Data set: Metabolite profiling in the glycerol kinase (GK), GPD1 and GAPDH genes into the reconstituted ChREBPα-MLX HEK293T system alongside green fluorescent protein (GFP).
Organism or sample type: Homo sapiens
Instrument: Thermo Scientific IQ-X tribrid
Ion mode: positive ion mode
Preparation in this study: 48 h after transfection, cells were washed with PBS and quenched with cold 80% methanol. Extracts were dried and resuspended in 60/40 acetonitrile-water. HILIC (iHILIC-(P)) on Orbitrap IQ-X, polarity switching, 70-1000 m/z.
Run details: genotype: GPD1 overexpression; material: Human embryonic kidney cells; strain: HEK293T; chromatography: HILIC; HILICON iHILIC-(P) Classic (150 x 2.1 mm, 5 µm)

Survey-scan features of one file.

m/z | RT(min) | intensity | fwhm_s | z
304.060 | 8.77 | 7.6e4 | 8 | -
319.162 | 8.77 | 6.4e4 | 9 | -
156.066 | 8.77 | 4.5e4 | 15 | -
348.141 | 8.79 | 1.7e5 | 8 | -
230.066 | 8.79 | 8.8e4 | 15 | -
319.073 | 8.79 | 8.0e4 | 6 | -
204.051 | 8.79 | 6.5e4 | 14 | -
222.030 | 8.79 | 4.3e4 | 15 | -
487.117 | 8.79 | 4.2e4 | 8 | -
102.128 | 8.82 | 5.3e5 | 40 | -
233.113 | 8.82 | 3.2e5 | 6 | -
367.118 | 8.82 | 2.9e5 | 6 | -
145.050 | 8.82 | 2.8e5 | 8 | -
349.118 | 8.82 | 2.4e5 | 17 | 1
346.021 | 8.82 | 2.1e5 | 9 | 1
311.073 | 8.82 | 1.8e5 | 9 | 1
261.037 | 8.82 | 1.7e5 | 6 | -
158.154 | 8.82 | 1.3e5 | 61 | -
298.993 | 8.82 | 1.3e5 | 6 | -
246.080 | 8.82 | 1.1e5 | 20 | -
283.019 | 8.82 | 1.1e5 | 8 | -
260.053 | 8.82 | 1.1e5 | 8 | -
869.456 | 8.82 | 9.3e4 | 12 | -
869.534 | 8.82 | 8.8e4 | 8 | -
748.299 | 8.82 | 8.5e4 | 8 | -
278.064 | 8.82 | 8.5e4 | 6 | -
286.033 | 8.82 | 8.0e4 | 8 | -
461.200 | 8.82 | 7.8e4 | 6 | -
247.167 | 8.82 | 7.8e4 | 48 | -
259.093 | 8.82 | 7.3e4 | 6 | -
172.116 | 8.82 | 7.0e4 | 48 | -
99.044 | 8.82 | 7.0e4 | 8 | -
166.073 | 8.82 | 7.0e4 | 9 | -
270.059 | 8.82 | 6.7e4 | 6 | -
220.083 | 8.82 | 6.0e4 | 6 | -
127.039 | 8.82 | 5.7e4 | 8 | -
238.094 | 8.82 | 5.7e4 | 9 | -
552.064 | 8.82 | 5.4e4 | 5 | -
869.379 | 8.82 | 5.4e4 | 12 | -
248.097 | 8.82 | 4.9e4 | 14 | -
372.134 | 8.82 | 4.6e4 | 8 | -
334.082 | 8.82 | 4.5e4 | 45 | -
185.092 | 8.82 | 4.5e4 | 23 | -
399.102 | 8.82 | 4.0e4 | 6 | -
304.995 | 8.82 | 3.9e4 | 11 | -
252.171 | 8.82 | 3.8e4 | 14 | -
214.100 | 8.82 | 3.8e4 | 61 | -
323.005 | 8.82 | 3.6e4 | 6 | -
264.102 | 8.84 | 5.6e5 | 6 | 1
264.040 | 8.84 | 4.9e5 | 11 | -
354.124 | 8.84 | 4.4e5 | 9 | 1
109.029 | 8.84 | 2.5e5 | 8 | -
941.743 | 8.84 | 7.7e4 | 12 | 3
294.076 | 8.84 | 5.3e4 | 6 | -
369.135 | 8.84 | 5.1e4 | 8 | -
263.054 | 8.84 | 4.3e4 | 12 | -
127.050 | 8.84 | 4.1e4 | 58 | -
304.162 | 8.87 | 2.8e5 | 14 | -
941.994 | 8.87 | 1.8e5 | 11 | -
134.045 | 8.87 | 1.4e5 | 9 | -
173.056 | 8.87 | 7.0e4 | 8 | -
941.660 | 8.87 | 5.5e4 | 11 | 2
869.302 | 8.87 | 5.1e4 | 11 | -
869.690 | 8.87 | 4.4e4 | 11 | -
261.156 | 8.87 | 3.7e4 | 9 | -
250.094 | 8.90 | 4.2e5 | 9 | 1
912.165 | 8.90 | 1.2e5 | 9 | 1
198.209 | 8.90 | 6.7e4 | 43 | -
399.176 | 8.90 | 6.3e4 | 8 | -
99.785 | 8.90 | 4.1e4 | 8 | -
245.057 | 8.92 | 6.4e5 | 9 | 1
175.054 | 8.92 | 4.4e5 | 9 | -
88.022 | 8.92 | 4.0e5 | 8 | -
338.077 | 8.92 | 3.6e5 | 8 | -
184.049 | 8.92 | 2.5e5 | 8 | -
941.826 | 8.92 | 1.4e5 | 9 | -
942.244 | 8.92 | 1.1e5 | 11 | -
177.070 | 8.92 | 1.1e5 | 8 | -
394.092 | 8.92 | 8.4e4 | 9 | -
129.048 | 8.92 | 7.6e4 | 9 | -
158.027 | 8.92 | 7.2e4 | 9 | -
239.070 | 8.92 | 6.8e4 | 8 | -
218.125 | 8.92 | 6.6e4 | 8 | -
941.576 | 8.92 | 5.8e4 | 11 | -
173.038 | 8.92 | 5.2e4 | 11 | -
194.049 | 8.92 | 5.0e4 | 12 | -
290.241 | 8.92 | 4.7e4 | 54 | -
163.054 | 8.92 | 4.6e4 | 15 | -
148.043 | 8.92 | 4.3e4 | 11 | -
205.064 | 8.92 | 4.1e4 | 8 | -
206.048 | 8.92 | 3.7e4 | 6 | -
178.053 | 8.95 | 4.8e5 | 11 | 1
224.073 | 8.95 | 4.2e5 | 6 | -
176.038 | 8.95 | 2.7e5 | 11 | -
941.910 | 8.95 | 2.2e5 | 14 | -
250.051 | 8.95 | 2.0e5 | 14 | -
262.140 | 8.95 | 1.9e5 | 8 | -
561.198 | 8.95 | 1.4e5 | 8 | -
445.143 | 8.95 | 1.2e5 | 8 | -
451.168 | 8.95 | 1.1e5 | 9 | 1
221.060 | 8.95 | 1.1e5 | 11 | -
185.116 | 8.95 | 8.1e4 | 17 | -
309.166 | 8.95 | 7.7e4 | 9 | -
110.071 | 8.95 | 7.6e4 | 12 | -
360.141 | 8.95 | 6.8e4 | 9 | -
278.995 | 8.95 | 6.4e4 | 9 | -
136.043 | 8.95 | 6.2e4 | 11 | -
613.160 | 8.95 | 6.0e4 | 9 | -
193.064 | 8.95 | 6.0e4 | 9 | -
434.163 | 8.95 | 5.1e4 | 8 | -
320.681 | 8.95 | 4.7e4 | 6 | -
161.027 | 8.95 | 4.4e4 | 9 | -
304.114 | 8.95 | 3.9e4 | 6 | -
276.156 | 8.97 | 3.7e5 | 6 | -
310.114 | 8.97 | 2.9e5 | 9 | 1
232.141 | 8.97 | 2.0e5 | 8 | -
272.053 | 8.97 | 1.0e5 | 8 | -
204.135 | 8.97 | 5.6e4 | 6 | -
346.125 | 8.97 | 4.1e4 | 14 | -
129.066 | 9.00 | 5.1e5 | 43 | -
219.006 | 9.00 | 2.4e5 | 8 | -
237.016 | 9.00 | 2.3e5 | 8 | -
492.009 | 9.00 | 2.2e5 | 8 | -
273.037 | 9.00 | 1.8e5 | 14 | -
261.038 | 9.00 | 1.5e5 | 6 | -
365.113 | 9.00 | 1.1e5 | 12 | -
273.055 | 9.00 | 1.1e5 | 9 | -
513.979 | 9.00 | 8.1e4 | 8 | -
140.995 | 9.00 | 4.9e4 | 5 | -
171.006 | 9.00 | 4.0e4 | 8 | -
273.132 | 9.00 | 3.6e4 | 8 | -
262.051 | 9.02 | 3.7e5 | 28 | -
789.131 | 9.02 | 3.1e5 | 9 | 1
291.065 | 9.02 | 8.8e4 | 8 | -
303.048 | 9.05 | 2.6e5 | 9 | 1
348.141 | 9.05 | 1.5e5 | 6 | -
567.063 | 9.05 | 1.5e5 | 8 | -
274.972 | 9.05 | 5.9e4 | 8 | -
327.086 | 9.05 | 3.6e4 | 6 | -
422.037 | 9.07 | 6.8e5 | 9 | 1
605.019 | 9.07 | 1.5e5 | 9 | 1
809.013 | 9.07 | 1.4e5 | 6 | 1
97.029 | 9.07 | 1.4e5 | 9 | -
589.045 | 9.07 | 8.9e4 | 9 | -
307.033 | 9.07 | 7.8e4 | 8 | -
436.151 | 9.07 | 5.3e4 | 8 | -
292.983 | 9.07 | 5.0e4 | 6 | -
277.104 | 9.10 | 5.4e5 | 8 | 1
291.119 | 9.10 | 2.9e5 | 9 | 1
134.045 | 9.10 | 2.8e5 | 8 | -
177.051 | 9.10 | 2.8e5 | 8 | -
259.093 | 9.10 | 6.6e4 | 6 | -
219.134 | 9.10 | 4.7e4 | 11 | -
74.097 | 9.13 | 6.6e5 | 16 | 1
482.998 | 9.13 | 1.4e5 | 8 | -
500.024 | 9.13 | 1.2e5 | 8 | -
504.967 | 9.13 | 1.1e5 | 8 | 1
228.089 | 9.13 | 8.9e4 | 23 | -
236.164 | 9.13 | 6.1e4 | 9 | -
88.039 | 9.13 | 5.2e4 | 11 | -
156.066 | 9.13 | 3.9e4 | 9 | -
186.017 | 9.15 | 2.1e5 | 8 | -
318.042 | 9.15 | 1.3e5 | 8 | -
265.633 | 9.15 | 4.0e4 | 6 | -
338.102 | 9.18 | 5.9e4 | 9 | -
291.131 | 9.20 | 3.6e5 | 8 | -
190.108 | 9.20 | 1.8e5 | 27 | -
99.055 | 9.20 | 1.8e5 | 49 | -
124.087 | 9.20 | 1.8e5 | 63 | -
100.112 | 9.20 | 1.2e5 | 46 | -
95.060 | 9.20 | 9.8e4 | 48 | -
290.147 | 9.20 | 8.6e4 | 8 | -
250.082 | 9.20 | 6.9e4 | 14 | -
234.078 | 9.20 | 5.7e4 | 16 | -
114.069 | 9.20 | 5.6e4 | 51 | -
977.369 | 9.20 | 5.0e4 | 6 | -
332.075 | 9.20 | 4.9e4 | 13 | -
127.087 | 9.20 | 4.7e4 | 51 | -
431.178 | 9.20 | 4.3e4 | 11 | -
165.114 | 9.20 | 4.0e4 | 49 | -
294.091 | 9.20 | 3.9e4 | 9 | -
122.081 | 9.20 | 3.8e4 | 37 | -
158.922 | 9.20 | 3.7e4 | 9 | -
257.150 | 9.20 | 3.6e4 | 28 | -
265.112 | 9.20 | 3.6e4 | 37 | -
364.066 | 9.23 | 4.6e5 | 8 | 1
266.056 | 9.23 | 7.3e4 | 17 | -
162.113 | 9.23 | 7.0e4 | 30 | -
464.193 | 9.23 | 5.4e4 | 8 | -
346.048 | 9.23 | 5.0e4 | 13 | -
152.057 | 9.23 | 4.6e4 | 8 | -
232.600 | 9.23 | 4.3e4 | 8 | -
903.569 | 9.23 | 4.2e4 | 11 | -
538.085 | 9.26 | 9.1e4 | 8 | -
426.092 | 9.26 | 5.9e4 | 6 | -
712.082 | 9.26 | 5.8e4 | 9 | -
112.087 | 9.26 | 5.4e4 | 42 | -
117.066 | 9.26 | 4.8e4 | 48 | -
90.091 | 9.31 | 2.9e5 | 84 | -
766.856 | 9.31 | 1.4e5 | 9 | -
334.125 | 9.31 | 1.2e5 | 8 | -
417.163 | 9.31 | 9.5e4 | 16 | 1
712.152 | 9.31 | 7.1e4 | 9 | -
362.120 | 9.31 | 6.4e4 | 6 | -
261.037 | 9.34 | 5.7e5 | 8 | -
830.593 | 9.34 | 5.6e5 | 6 | -
176.038 | 9.34 | 4.1e5 | 8 | -
830.426 | 9.34 | 3.5e5 | 9 | 3
830.510 | 9.34 | 3.3e5 | 12 | 3
830.343 | 9.34 | 3.3e5 | 6 | 3
88.112 | 9.34 | 3.2e5 | 14 | 1
906.010 | 9.34 | 3.2e5 | 9 | -
278.064 | 9.34 | 3.1e5 | 8 | -
234.109 | 9.34 | 2.7e5 | 8 | -
766.702 | 9.34 | 2.1e5 | 8 | -
905.919 | 9.34 | 2.1e5 | 9 | -
442.148 | 9.34 | 1.9e5 | 8 | -
274.015 | 9.34 | 1.8e5 | 9 | -
905.828 | 9.34 | 1.7e5 | 8 | -
766.625 | 9.34 | 1.7e5 | 8 | -
906.101 | 9.34 | 1.7e5 | 8 | -
375.116 | 9.34 | 1.5e5 | 6 | -
766.779 | 9.34 | 1.4e5 | 12 | -
270.014 | 9.34 | 1.4e5 | 8 | -
155.011 | 9.34 | 1.3e5 | 8 | -
298.994 | 9.34 | 1.3e5 | 6 | -
306.077 | 9.34 | 1.3e5 | 22 | -
442.966 | 9.34 | 1.2e5 | 6 | -
665.040 | 9.34 | 1.2e5 | 6 | -
766.934 | 9.34 | 1.2e5 | 11 | -
906.192 | 9.34 | 1.1e5 | 11 | -
228.110 | 9.34 | 1.1e5 | 22 | -
228.087 | 9.34 | 1.1e5 | 48 | -
295.151 | 9.34 | 9.9e4 | 14 | -
167.082 | 9.34 | 9.4e4 | 49 | -
283.019 | 9.34 | 9.4e4 | 6 | -
766.547 | 9.34 | 9.3e4 | 9 | -
996.510 | 9.34 | 9.2e4 | 8 | -
712.010 | 9.34 | 8.5e4 | 8 | -
207.124 | 9.34 | 8.2e4 | 49 | -
996.307 | 9.34 | 7.3e4 | 6 | -
830.176 | 9.34 | 7.2e4 | 8 | -
311.091 | 9.34 | 6.9e4 | 8 | -
906.374 | 9.34 | 6.3e4 | 15 | -
114.070 | 9.34 | 6.1e4 | 25 | -
426.993 | 9.34 | 5.9e4 | 8 | -
468.006 | 9.34 | 5.9e4 | 8 | -
996.610 | 9.34 | 5.8e4 | 6 | -
272.154 | 9.34 | 5.4e4 | 6 | -
252.988 | 9.34 | 5.3e4 | 6 | -
427.096 | 9.34 | 5.2e4 | 6 | -
295.095 | 9.34 | 4.8e4 | 8 | -
996.208 | 9.34 | 4.8e4 | 11 | 2
101.107 | 9.34 | 4.8e4 | 48 | -
116.075 | 9.34 | 4.7e4 | 31 | -
166.098 | 9.34 | 4.5e4 | 49 | -
151.097 | 9.34 | 4.5e4 | 51 | -
228.117 | 9.34 | 4.5e4 | 25 | -
444.990 | 9.34 | 4.3e4 | 6 | -
359.086 | 9.34 | 4.3e4 | 8 | -
123.079 | 9.34 | 4.3e4 | 262 | -
158.027 | 9.34 | 3.9e4 | 6 | -
352.118 | 9.34 | 3.8e4 | 6 | -
996.910 | 9.34 | 3.7e4 | 8 | -
711.938 | 9.34 | 3.7e4 | 9 | -
225.016 | 9.36 | 5.8e5 | 6 | -
243.027 | 9.36 | 4.3e5 | 9 | -
127.039 | 9.36 | 3.9e5 | 8 | -
98.984 | 9.36 | 2.1e5 | 8 | -
207.006 | 9.36 | 1.9e5 | 6 | -
830.927 | 9.36 | 1.4e5 | 9 | -
830.259 | 9.36 | 1.3e5 | 12 | -
906.283 | 9.36 | 8.8e4 | 9 | -
333.059 | 9.36 | 6.1e4 | 8 | -
766.471 | 9.36 | 5.7e4 | 11 | -
109.029 | 9.36 | 5.1e4 | 8 | -
319.114 | 9.39 | 2.3e5 | 8 | -
145.097 | 9.39 | 8.3e4 | 9 | -
906.465 | 9.39 | 5.5e4 | 11 | -
184.083 | 9.39 | 5.1e4 | 11 | -
327.597 | 9.41 | 4.5e5 | 8 | 2
654.187 | 9.41 | 4.3e5 | 8 | 1
337.172 | 9.41 | 2.8e5 | 8 | 1
790.003 | 9.41 | 1.1e5 | 6 | -
195.977 | 9.41 | 1.0e5 | 8 | -
750.071 | 9.41 | 8.2e4 | 5 | -
768.034 | 9.41 | 7.9e4 | 6 | -
190.071 | 9.41 | 7.3e4 | 32 | -
374.157 | 9.41 | 4.8e4 | 6 | -
627.950 | 9.44 | 3.0e5 | 10 | 1
97.991 | 9.44 | 2.4e5 | 12 | -
309.166 | 9.44 | 1.3e5 | 11 | -
551.955 | 9.44 | 1.2e5 | 10 | -
100.024 | 9.44 | 7.7e4 | 11 | -
772.040 | 9.44 | 6.0e4 | 7 | -
203.007 | 9.44 | 4.5e4 | 12 | -
148.036 | 9.44 | 3.7e4 | 12 | -
547.000 | 9.46 | 4.5e5 | 9 | 1
545.954 | 9.46 | 2.7e5 | 9 | 1
586.977 | 9.46 | 2.5e5 | 9 | 1
139.018 | 9.46 | 2.0e5 | 10 | -
567.929 | 9.46 | 1.6e5 | 10 | 1
141.051 | 9.46 | 1.4e5 | 9 | -
592.969 | 9.46 | 1.4e5 | 9 | 1
124.041 | 9.46 | 1.1e5 | 10 | -
589.010 | 9.46 | 9.7e4 | 10 | 1
82.014 | 9.46 | 8.9e4 | 12 | -
633.996 | 9.46 | 7.1e4 | 7 | 1
165.051 | 9.46 | 6.9e4 | 10 | -
127.000 | 9.46 | 6.1e4 | 10 | -
132.492 | 9.46 | 5.3e4 | 7 | -
127.003 | 9.46 | 4.8e4 | 9 | -
654.970 | 9.46 | 4.4e4 | 6 | 1
608.947 | 9.46 | 4.3e4 | 7 | -
132.495 | 9.46 | 4.0e4 | 10 | -
94.045 | 9.46 | 3.9e4 | 6 | -
395.087 | 9.51 | 4.9e5 | 9 | 1
172.061 | 9.51 | 2.2e5 | 7 | -
104.102 | 9.51 | 1.1e5 | 9 | -
508.039 | 9.51 | 5.3e4 | 9 | -
428.037 | 9.54 | 3.6e5 | 17 | 1
830.592 | 9.54 | 1.5e5 | 8 | -
834.064 | 9.54 | 1.3e5 | 6 | -
263.088 | 9.54 | 1.0e5 | 9 | -
105.113 | 9.54 | 1.0e5 | 11 | -
830.343 | 9.54 | 1.0e5 | 6 | -
906.009 | 9.54 | 9.8e4 | 4 | -
715.966 | 9.54 | 8.0e4 | 8 | -
812.094 | 9.54 | 5.4e4 | 7 | -
304.025 | 9.54 | 4.4e4 | 6 | -
766.856 | 9.54 | 3.7e4 | 8 | -
247.094 | 9.56 | 3.5e5 | 28 | 1
348.071 | 9.56 | 2.8e5 | 29 | 1
327.081 | 9.56 | 2.6e5 | 8 | -
287.088 | 9.56 | 2.4e5 | 8 | 1
105.104 | 9.56 | 1.9e5 | 11 | -
292.010 | 9.56 | 1.1e5 | 9 | -
158.045 | 9.56 | 9.8e4 | 9 | -
269.077 | 9.56 | 9.5e4 | 9 | -
408.162 | 9.56 | 8.6e4 | 8 | -
264.054 | 9.56 | 4.1e4 | 11 | -
241.082 | 9.56 | 3.9e4 | 9 | -
179.064 | 9.56 | 3.6e4 | 396 | -
104.103 | 9.59 | 2.2e5 | 11 | -
340.082 | 9.59 | 1.9e5 | 8 | -
250.051 | 9.59 | 1.6e5 | 6 | -
273.999 | 9.59 | 7.5e4 | 8 | -
182.085 | 9.59 | 5.3e4 | 8 | -
744.084 | 9.61 | 5.4e5 | 9 | 1
854.124 | 9.61 | 7.9e4 | 8 | -
830.759 | 9.61 | 5.1e4 | 11 | -
396.141 | 9.61 | 4.3e4 | 9 | -
194.085 | 9.64 | 2.8e5 | 72 | 1
228.089 | 9.64 | 1.1e5 | 64 | -
352.093 | 9.64 | 6.5e4 | 14 | -
296.499 | 9.64 | 4.4e4 | 8 | 3
335.109 | 9.64 | 3.9e4 | 6 | -
645.132 | 9.66 | 9.5e4 | 8 | 1
187.000 | 9.66 | 4.6e4 | 11 | -
404.026 | 9.69 | 6.2e5 | 8 | 1
134.045 | 9.69 | 2.2e5 | 8 | -
291.083 | 9.69 | 2.0e5 | 8 | -
174.887 | 9.69 | 6.9e4 | 9 | -
288.067 | 9.69 | 6.3e4 | 8 | -
202.998 | 9.69 | 5.5e4 | 9 | -
329.039 | 9.69 | 4.9e4 | 8 | -
441.982 | 9.69 | 4.5e4 | 8 | -
444.033 | 9.72 | 4.9e5 | 9 | 1
590.091 | 9.72 | 2.6e5 | 9 | 1
306.077 | 9.72 | 1.4e5 | 14 | -
349.118 | 9.72 | 1.1e5 | 38 | -
112.051 | 9.72 | 1.1e5 | 13 | -
158.913 | 9.72 | 5.5e4 | 8 | -
258.111 | 9.74 | 5.1e5 | 14 | -
262.051 | 9.74 | 2.1e5 | 23 | -
259.093 | 9.77 | 3.5e5 | 8 | 1
162.113 | 9.77 | 1.3e5 | 8 | -
315.060 | 9.77 | 4.1e4 | 6 | -
146.118 | 9.77 | 3.8e4 | 20 | -
290.147 | 9.79 | 2.4e5 | 8 | -
250.082 | 9.79 | 7.5e4 | 9 | -
262.140 | 9.79 | 6.6e4 | 9 | -
156.077 | 9.82 | 2.1e5 | 14 | 1
301.044 | 9.82 | 1.8e5 | 8 | -
285.070 | 9.82 | 9.4e4 | 6 | -
234.077 | 9.82 | 8.4e4 | 20 | -
266.056 | 9.82 | 7.8e4 | 12 | -
188.176 | 9.82 | 7.4e4 | 22 | -
114.068 | 9.82 | 4.9e4 | 32 | -
89.071 | 9.82 | 4.5e4 | 17 | -
309.166 | 9.85 | 1.2e5 | 9 | 1
287.028 | 9.85 | 1.2e5 | 8 | -
988.115 | 9.85 | 1.0e5 | 9 | -
618.577 | 9.85 | 9.3e4 | 11 | -
399.146 | 9.85 | 8.4e4 | 11 | 1
988.516 | 9.85 | 6.2e4 | 9 | -
231.062 | 9.85 | 5.8e4 | 8 | -
988.716 | 9.85 | 5.4e4 | 8 | -
271.054 | 9.85 | 4.0e4 | 6 | -
618.075 | 9.87 | 7.2e5 | 11 | -
